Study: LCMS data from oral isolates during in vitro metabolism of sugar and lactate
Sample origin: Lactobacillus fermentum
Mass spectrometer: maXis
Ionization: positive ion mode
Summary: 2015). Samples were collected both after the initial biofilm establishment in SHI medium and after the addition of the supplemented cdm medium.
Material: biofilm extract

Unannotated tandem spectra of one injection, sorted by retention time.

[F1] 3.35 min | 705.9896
644.007	100
272.997	14
645.018	14
622.034	14
420.414	12
527.515	11
431.115	10
351.043	10
485.524	10
334.974	10

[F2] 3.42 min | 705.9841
644.013	100
645.009	21
705.978	17
393.976	14
168.074	13
594.918	13
463.910	12
539.720	12
539.008	12
602.016	12

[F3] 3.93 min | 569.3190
569.317	100
480.246	14
333.123	14
525.191	13
271.060	13
271.145	12
310.071	11
477.067	11
256.940	10
505.933	10

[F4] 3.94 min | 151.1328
135.103	100
134.095	59
136.105	32
120.078	18
134.942	10
88.967	8
95.085	8
122.100	8
94.065	8
133.969	8

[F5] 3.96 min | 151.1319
135.104	100
134.095	45
151.133	29
120.080	16
136.107	13
104.050	12
121.094	9
107.079	8
103.050	6
149.064	6

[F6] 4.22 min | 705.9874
644.007	100
644.995	30
705.984	22
297.954	16
639.367	16
320.973	14
398.934	14
324.975	14
467.070	14
584.859	14

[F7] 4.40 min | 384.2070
384.202	100
320.022	15
328.973	15
295.185	14
221.961	14
262.918	14
342.008	14
377.150	14
269.029	13
381.686	13

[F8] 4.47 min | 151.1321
135.104	100
151.129	38
134.098	25
136.108	21
120.080	10
132.080	7
118.066	7
110.088	6
93.069	6
108.084	6

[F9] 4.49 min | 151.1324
135.104	100
134.097	22
120.081	20
151.131	17
136.106	11
132.004	6
106.064	4
117.066	4
148.113	4
105.070	4

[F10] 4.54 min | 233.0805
233.077	100
215.129	15
220.138	12
143.108	11
230.948	10
183.067	9
115.965	9
192.152	9
207.098	8
101.950	8

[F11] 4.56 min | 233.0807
233.077	100
130.999	19
205.037	13
97.994	11
163.976	10
189.162	10
217.953	10
178.074	9
161.979	9
194.000	9

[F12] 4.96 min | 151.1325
135.104	100
134.097	51
136.109	16
151.132	15
132.004	12
120.081	11
120.103	6
148.108	5
111.021	5
107.074	5

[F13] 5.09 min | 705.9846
644.009	100
645.007	22
705.975	15
595.900	14
184.084	13
602.027	13
374.065	12
563.539	12
307.246	11
535.641	11

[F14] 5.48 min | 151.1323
135.104	100
151.130	31
136.108	26
120.082	17
134.096	16
129.984	5
135.077	5
117.070	5
119.074	5
129.017	4

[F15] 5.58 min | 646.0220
644.007	100
646.029	4
428.475	4
544.131	3
590.150	3
564.030	3

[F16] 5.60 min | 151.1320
135.104	100
134.097	35
151.133	26
136.107	19
120.083	9
106.064	5
122.095	5
148.101	4
132.004	4
147.001	4

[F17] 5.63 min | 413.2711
391.075	100
400.080	48
166.982	29
248.070	26
392.077	21
262.059	19
278.079	19
401.082	18
279.081	17
249.074	16

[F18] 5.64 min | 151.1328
135.104	100
134.097	43
151.131	28
136.108	9
120.080	7
132.005	6
148.110	6
110.981	4
136.948	4
107.072	4

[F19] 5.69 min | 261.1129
218.091	100
212.943	96
158.926	92
218.929	86
224.981	84
160.052	82
162.101	82
226.970	78
227.069	78
237.018	74

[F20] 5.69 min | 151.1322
135.104	100
134.097	41
151.131	28
136.107	21
120.081	18
119.072	5
115.056	5
106.065	5
104.050	5
132.009	5

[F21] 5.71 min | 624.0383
622.030	100
540.004	11
477.991	7
558.016	6
393.969	4
455.988	4
475.989	3

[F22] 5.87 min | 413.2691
391.075	100
392.077	46
166.985	20
400.082	18
269.072	16
278.073	13
413.273	11
261.059	10
386.190	10
392.016	10

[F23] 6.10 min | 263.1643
263.161	100
261.132	35
214.218	17
239.042	13
206.005	12
176.895	12
182.048	11
193.011	10
247.062	10
119.000	9

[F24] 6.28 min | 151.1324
135.104	100
134.098	31
151.131	29
136.106	14
120.079	13
132.080	5
149.116	3

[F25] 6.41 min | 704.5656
644.010	100
645.009	26
622.020	20
647.013	19
130.064	19
522.281	18
535.982	18
554.022	18
403.182	17
459.962	17

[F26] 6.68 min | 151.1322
135.105	100
134.096	41
151.130	20
136.109	12
120.078	10
94.067	4
106.065	3
123.101	3
95.071	3

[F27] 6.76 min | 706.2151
644.010	100
617.189	40
564.541	17
645.016	17
646.024	15
644.748	15
416.201	14
665.161	14
243.944	13
331.038	13

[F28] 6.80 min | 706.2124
644.012	100
618.190	22
449.084	21
706.212	19
704.211	18
400.179	17
357.005	17
376.985	16
533.911	16
541.655	16

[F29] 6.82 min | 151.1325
135.104	100
134.096	42
151.130	23
120.081	22
136.109	15
122.059	8
122.095	7
119.072	5
94.074	4
107.073	4

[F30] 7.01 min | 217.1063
217.103	100
128.985	18
140.983	15
197.061	13
159.085	12
131.001	12
139.997	12
158.090	12
160.090	12
133.914	11

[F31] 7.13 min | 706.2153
644.013	100
283.986	16
546.501	15
706.211	15
511.022	14
618.140	14
704.557	14
115.969	14
465.218	14
624.012	14

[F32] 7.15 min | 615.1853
556.165	100
341.213	90
423.066	76
264.120	73
557.161	73
559.153	72
523.018	69
416.343	68
358.921	66
516.123	64

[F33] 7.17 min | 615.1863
557.161	100
277.013	93
556.166	91
559.152	91
468.944	86
525.848	86
484.696	78
347.002	76
226.955	75
330.119	72

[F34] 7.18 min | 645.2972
581.238	100
464.220	22
582.244	20
614.264	16
613.264	15
494.229	14
254.097	14
297.120	12
492.218	12
301.151	11

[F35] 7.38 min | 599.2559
287.138	100
271.108	46
288.139	35
269.128	29
272.109	28
270.111	22
227.118	16
521.549	15
337.109	14
573.700	14

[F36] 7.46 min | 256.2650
256.262	100
123.119	10
179.968	10
182.000	10
145.089	9
152.149	9
136.951	9
252.943	9
91.059	8
174.989	8

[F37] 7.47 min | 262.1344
234.998	100
128.952	95
222.184	94
222.991	92
136.079	90
260.238	86
136.941	81
137.062	76
248.086	71
210.038	68

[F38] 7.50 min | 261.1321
261.129	100
149.018	16
258.958	14
199.946	14
192.914	14
222.950	13
210.012	13
259.259	12
164.954	12
213.161	11

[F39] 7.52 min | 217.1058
217.104	100
193.006	16
214.258	14
149.003	14
116.994	14
131.083	13
146.989	12
174.997	12
124.063	12
174.976	12

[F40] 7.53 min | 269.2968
269.293	100
213.231	20
140.141	8
258.855	8
111.078	8
239.867	7
251.168	7
267.125	7
228.099	7
214.987	6

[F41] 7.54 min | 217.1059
217.103	100
193.003	17
197.008	12
174.994	11
156.074	10
215.255	10
100.992	10
189.037	10
136.109	9
194.913	9

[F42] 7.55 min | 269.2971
213.232	100
157.172	33
228.839	30
180.981	30
139.969	25
267.058	24
201.980	23
259.967	23
128.990	22
151.151	22

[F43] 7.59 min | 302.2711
302.270	100
300.290	16
242.246	14
159.992	10
130.084	9
281.099	9
116.111	8
285.232	8
168.981	8
164.893	8

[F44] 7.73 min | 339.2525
339.249	100
337.269	12
337.104	7
193.950	6
159.120	5
295.979	5
247.125	5
145.031	5
290.011	5
297.958	5

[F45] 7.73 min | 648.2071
648.203	100
617.183	28
589.186	26
618.172	22
645.016	15
590.191	13
591.186	11
634.190	10
619.145	8
633.182	8

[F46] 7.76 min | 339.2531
339.249	100
153.125	10
243.053	7
337.103	6
312.994	6
222.974	6
251.007	6
280.963	5
320.229	5
274.019	5

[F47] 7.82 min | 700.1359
672.132	100
673.134	89
691.144	66
690.143	58
654.119	48
662.201	31
616.167	30
604.133	28
555.143	23
617.170	23

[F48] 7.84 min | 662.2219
618.181	100
617.180	43
662.217	31
619.185	28
558.162	25
559.168	20
616.185	11
557.162	10
603.209	9
545.165	8

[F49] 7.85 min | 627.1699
616.173	100
617.183	26
624.029	25
521.143	18
580.153	18
618.187	13
355.214	13
625.039	13
623.045	12
447.142	12

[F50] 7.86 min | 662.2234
618.182	100
617.178	39
662.216	36
559.163	20
619.182	17
558.163	14
544.146	10
557.163	8
660.227	6
647.188	6

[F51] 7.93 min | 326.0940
172.115	100
326.090	47
248.064	37
204.085	22
116.050	18
285.277	18
174.115	17
196.926	17
256.077	15
173.117	15

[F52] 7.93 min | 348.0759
348.071	100
172.115	78
228.085	44
174.113	25
204.090	20
196.123	17
332.306	17
330.057	16
287.033	16
162.048	15

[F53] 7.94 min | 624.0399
622.030	100
540.007	13
393.970	7
477.988	6
475.990	6
455.987	5
624.036	5
558.016	4
415.976	4

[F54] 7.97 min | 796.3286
616.178	100
617.175	70
618.177	23
405.075	10
676.626	10
673.134	10
387.764	10
557.146	9
616.622	9
326.089	9

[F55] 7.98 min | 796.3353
616.179	100
617.176	37
614.192	10
557.163	10
615.190	8
618.183	8
617.457	6
700.311	6
558.162	6
455.021	6

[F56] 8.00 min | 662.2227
618.179	100
662.216	59
619.177	36
616.185	33
559.167	32
617.181	26
603.199	21
659.982	19
558.167	15
557.168	12

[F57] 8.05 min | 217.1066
217.105	100
150.020	12
187.093	11
88.954	10
131.001	9
177.007	9
132.000	9
171.974	8
196.056	8
174.129	7

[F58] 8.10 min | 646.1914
644.009	100
158.974	11
622.040	11
398.195	10
588.142	10
639.635	9
467.023	9
516.702	9
644.178	9
402.188	9

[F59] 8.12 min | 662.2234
618.180	100
662.218	54
619.179	42
617.177	37
559.161	31
603.205	19
616.174	16
498.143	14
558.163	14
659.990	13

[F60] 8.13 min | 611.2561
555.167	100
557.158	78
556.172	43
398.155	21
512.179	17
496.151	16
495.202	16
477.185	15
494.193	14
520.559	14

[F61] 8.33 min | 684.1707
656.167	100
657.170	63
521.138	44
620.993	18
654.167	18
684.163	18
314.894	17
639.167	17
658.175	16
535.199	15

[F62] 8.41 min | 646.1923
644.009	100
646.184	29
337.105	29
631.162	27
644.198	15
603.157	14
604.168	13
448.886	11
480.861	11
253.073	10

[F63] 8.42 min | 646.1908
644.010	100
337.106	26
631.167	23
604.158	14
443.153	12
573.185	11
646.182	11
500.442	10
283.145	10
583.158	10

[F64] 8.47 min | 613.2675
557.163	100
558.166	37
555.165	12
498.151	12
556.170	10
611.230	6
543.147	5
307.148	4
557.052	4
543.370	4

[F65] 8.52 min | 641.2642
641.259	100
458.165	85
476.177	81
609.242	78
494.183	65
455.054	64
279.104	62
581.240	62
324.993	60
330.180	56

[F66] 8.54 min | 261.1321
261.131	100
198.982	12
196.095	12
259.275	12
160.991	11
146.936	11
259.165	11
172.071	11
125.979	10
180.941	10

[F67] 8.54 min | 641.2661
641.264	100
581.230	92
279.111	69
476.182	64
494.193	61
416.157	53
520.218	47
359.220	44
278.104	43
458.173	43

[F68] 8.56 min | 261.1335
261.130	100
203.139	18
110.992	17
204.938	17
148.014	17
162.002	15
149.003	14
143.094	13
259.287	13
259.166	12

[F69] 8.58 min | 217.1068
217.103	100
169.020	14
194.019	11
121.060	10
174.994	10
161.959	9
119.896	9
179.970	9
200.929	9
147.001	8

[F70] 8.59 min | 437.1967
437.190	100
387.984	16
206.005	15
363.335	14
251.909	14
426.500	13
302.960	13
373.738	13
264.910	13
349.003	13

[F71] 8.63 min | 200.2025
200.200	100
168.077	15
179.003	15
182.193	12
172.170	12
174.976	12
149.011	12
158.005	12
158.967	12
133.066	12

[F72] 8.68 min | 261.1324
261.129	100
167.953	15
259.015	14
126.939	13
220.032	13
134.934	12
217.087	12
134.994	12
152.960	11
203.137	11

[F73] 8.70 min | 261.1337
175.988	100
204.181	93
259.089	84
188.103	82
178.997	79
203.133	76
259.115	75
111.040	72
219.048	69
129.050	67

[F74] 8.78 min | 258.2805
258.278	100
227.252	44
197.905	39
129.056	38
156.973	38
226.123	38
233.943	38
217.950	38
254.938	37
221.028	35

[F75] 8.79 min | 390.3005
390.298	100
211.020	16
224.984	15
340.993	15
354.850	15
193.997	13
324.954	12
149.035	12
345.181	12
192.003	11

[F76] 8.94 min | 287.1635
287.162	100
113.064	11
268.211	11
236.091	11
148.955	10
199.146	10
161.031	9
228.945	9
243.217	9
249.125	9

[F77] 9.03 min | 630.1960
630.189	100
571.179	77
558.162	50
557.160	41
498.151	23
572.181	15
610.161	14
628.203	13
498.992	12
556.630	12

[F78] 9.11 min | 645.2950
444.190	100
613.260	78
596.249	71
446.208	65
614.283	61
462.195	59
369.151	57
445.193	55
415.191	53
496.138	53

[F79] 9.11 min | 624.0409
622.030	100
540.004	12
475.993	7
558.013	6
477.988	5
331.954	5
455.986	5
393.970	4
457.983	4
415.974	3

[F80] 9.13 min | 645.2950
357.005	100
335.171	93
215.104	92
445.195	89
556.437	87
448.949	85
372.189	84
571.205	84
233.143	82
329.183	82

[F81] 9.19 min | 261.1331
261.132	100
242.240	12
259.285	11
136.932	11
147.119	10
226.144	9
259.247	9
219.106	9
150.098	8
258.241	8

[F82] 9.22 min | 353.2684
353.265	100
295.134	13
244.971	12
335.290	12
312.209	12
317.274	12
131.003	11
101.950	11
199.044	10
184.081	10

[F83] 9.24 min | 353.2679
353.266	100
90.977	17
303.993	16
205.959	15
224.924	15
199.049	15
318.003	15
219.988	15
235.120	15
311.324	15

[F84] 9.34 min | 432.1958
432.193	100
358.156	31
344.172	25
414.182	24
315.135	17
330.155	17
277.146	13
283.135	13
329.151	13
158.964	13

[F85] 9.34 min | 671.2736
630.188	100
480.214	36
434.208	35
632.195	33
631.190	32
571.185	32
481.228	25
557.164	24
182.046	20
420.188	19

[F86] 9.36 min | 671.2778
630.191	100
631.195	47
632.193	30
571.183	29
405.162	27
481.220	26
404.165	23
557.160	19
628.196	19
480.209	18

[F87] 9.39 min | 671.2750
630.188	100
669.417	63
631.197	50
480.212	49
404.152	24
653.256	24
557.163	18
621.231	17
558.169	16
481.220	14

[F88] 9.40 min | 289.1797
289.176	100
261.159	13
201.084	13
284.084	13
249.081	12
237.111	12
287.311	12
269.095	11
206.946	11
201.115	11

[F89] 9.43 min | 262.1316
172.116	100
262.130	53
116.050	30
173.119	12
194.940	9
235.031	8
117.059	8
162.969	8
208.107	8
116.983	8

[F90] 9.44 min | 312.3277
312.323	100
209.099	12
164.867	12
185.933	10
255.103	10
298.147	9
184.103	8
201.031	8
204.901	8
294.319	8

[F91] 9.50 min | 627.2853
557.168	100
571.177	97
624.034	77
625.248	62
535.248	51
555.159	48
498.150	47
310.173	46
595.251	45
507.203	44

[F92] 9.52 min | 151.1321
135.104	100
134.097	38
136.107	19
151.131	16
120.081	12

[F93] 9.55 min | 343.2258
163.075	100
105.033	42
343.222	15
164.075	4
178.006	4
341.245	4
285.014	4
145.065	4
163.109	3
299.172	3

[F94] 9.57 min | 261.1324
261.132	100
222.183	11
174.949	10
147.117	10
172.975	9
223.958	9
136.072	8
126.969	8
109.100	8
219.959	7

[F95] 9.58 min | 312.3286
312.327	100
275.799	11
231.115	10
310.312	10
141.956	9
249.964	9
258.900	8
183.092	8
183.979	8
157.123	7

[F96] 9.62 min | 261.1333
261.129	100
218.197	10
240.012	9
119.085	8
151.009	7
164.038	7
187.142	7
194.061	7
167.031	7
195.068	7

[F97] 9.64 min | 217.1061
217.104	100
174.988	10
193.100	8
203.093	8
151.000	7
172.975	7
146.960	7
155.076	7
197.961	7
186.990	7

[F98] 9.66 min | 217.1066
217.105	100
165.110	11
128.061	10
179.101	9
112.990	8
205.080	8
198.853	8
161.124	6
135.117	6
143.073	6

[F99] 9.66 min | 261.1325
261.130	100
95.086	18
258.282	11
223.000	11
259.280	10
173.130	9
245.228	9
227.153	9
120.084	8
173.044	8

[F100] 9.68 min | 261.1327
261.131	100
259.284	16
143.991	8
212.978	8
121.102	7
245.223	7
156.988	7
219.103	7
110.975	6
147.990	6

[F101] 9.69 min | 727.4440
388.276	100
365.135	69
383.111	38
423.456	37
667.395	37
725.846	36
605.254	36
661.814	36
724.950	35
382.124	34

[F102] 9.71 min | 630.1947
630.187	100
571.184	30
558.163	20
365.131	19
311.204	17
597.272	16
593.934	15
209.116	15
527.635	15
610.332	15

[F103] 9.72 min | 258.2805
258.279	100
164.944	27
119.087	22
256.298	20
236.137	20
160.983	19
131.001	18
204.872	15
242.067	13
179.003	10

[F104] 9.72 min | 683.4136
683.406	100
365.135	75
341.209	53
342.209	52
247.215	18
656.168	17
659.369	17
405.227	15
102.073	15
639.368	14

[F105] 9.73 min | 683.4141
683.404	100
341.206	87
365.133	49
366.141	24
622.053	17
657.194	16
659.327	15
521.144	15
102.067	14
233.156	13

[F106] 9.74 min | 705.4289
365.133	100
184.071	52
644.013	47
571.143	36
519.189	35
653.434	34
430.500	33
507.308	33
602.037	31
366.045	30

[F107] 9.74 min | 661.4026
661.393	100
341.207	57
362.913	29
364.909	25
365.142	25
659.408	21
618.180	20
178.120	19
616.182	17
247.206	13

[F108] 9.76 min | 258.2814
258.278	100
256.301	97
142.042	24
196.994	21
186.917	19
223.051	18
131.001	18
198.996	17
196.913	16
159.143	16

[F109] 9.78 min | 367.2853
367.282	100
365.137	43
328.236	7
214.191	7
106.068	6
325.212	6
257.075	6
361.014	6
170.152	6
326.214	5

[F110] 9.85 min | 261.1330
261.131	100
135.061	13
187.088	9
248.127	9
259.108	8
225.166	8
192.992	7
220.115	7
169.108	6
189.921	6

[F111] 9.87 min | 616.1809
616.175	100
557.162	48
558.165	18
614.173	16
327.234	11
555.168	11
243.152	10
301.146	10
614.657	10
499.143	10

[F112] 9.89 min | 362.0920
362.088	100
156.995	40
172.117	34
228.086	20
159.024	16
126.027	15
321.080	13
189.173	12
295.056	12
338.008	12

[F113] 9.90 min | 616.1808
616.174	100
557.161	60
558.168	20
614.180	11
498.150	11
571.038	10
406.855	10
345.980	10
250.997	10
87.044	9

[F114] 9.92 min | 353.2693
305.672	100
124.081	85
111.111	66
312.044	65
246.140	60
331.299	60
331.842	60
313.191	57
335.295	57
306.124	55

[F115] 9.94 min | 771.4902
771.482	100
232.123	12
106.033	11
315.188	11
620.171	9
682.790	9
486.881	9
543.074	9
550.772	8
722.103	8

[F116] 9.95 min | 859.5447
859.540	100
753.296	15
797.043	13
801.617	12
270.982	12
549.073	12
365.075	11
689.243	11
727.950	11
760.798	10

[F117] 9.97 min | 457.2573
457.252	100
421.476	29
236.163	23
221.177	21
350.094	18
395.484	17
178.120	15
376.355	15
135.006	15
218.953	14

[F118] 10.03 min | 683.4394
683.433	100
327.231	5
381.348	4
357.261	4
418.169	4
379.290	4
249.118	4
680.888	3
622.020	3
328.229	3
